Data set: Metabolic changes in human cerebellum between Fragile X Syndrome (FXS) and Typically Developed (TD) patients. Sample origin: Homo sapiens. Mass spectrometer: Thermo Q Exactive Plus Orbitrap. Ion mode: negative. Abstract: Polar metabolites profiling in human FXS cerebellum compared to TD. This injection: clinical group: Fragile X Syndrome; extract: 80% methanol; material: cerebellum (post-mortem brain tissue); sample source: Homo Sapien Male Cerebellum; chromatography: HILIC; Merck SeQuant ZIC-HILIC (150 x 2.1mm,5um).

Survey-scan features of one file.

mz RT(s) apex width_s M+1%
112.984 10 1.4e5 32 -
190.848 11 1.8e4 9 -
131.035 13 1.0e5 6 -
157.051 13 9.9e4 6 -
130.040 13 8.5e4 6 -
118.040 13 7.8e4 6 -
133.051 13 6.6e4 6 -
213.089 13 4.5e4 6 -
187.061 13 4.1e4 6 -
177.077 13 3.9e4 6 -
144.056 13 3.8e4 6 -
225.089 13 3.6e4 6 -
202.073 13 3.6e4 4 -
93.008 13 3.4e4 16 -
146.071 13 3.3e4 18 -
212.094 13 2.9e4 6 -
119.024 13 2.5e4 16 -
201.077 13 2.4e4 6 -
150.030 13 2.2e4 10 -
224.093 13 2.2e4 3 -
164.046 13 2.1e4 12 -
146.060 13 1.9e4 31 -
150.001 16 1.9e4 10 -
243.100 16 1.8e4 7 -
228.089 16 1.8e4 7 -
213.149 18 2.2e4 26 -
186.078 20 8.3e4 16 -
121.051 20 7.1e4 16 -
131.035 20 5.2e4 6 -
165.077 20 3.1e4 16 -
161.082 20 2.6e4 10 -
170.081 20 2.2e4 21 -
112.050 20 2.0e4 12 -
124.000 20 1.9e4 32 -
225.089 20 2.2e4 4 -
250.037 21 1.9e4 12 -
185.117 23 3.8e4 59 -
135.894 23 2.7e4 23 -
87.044 24 1.1e5 22 -
152.046 24 3.3e4 16 -
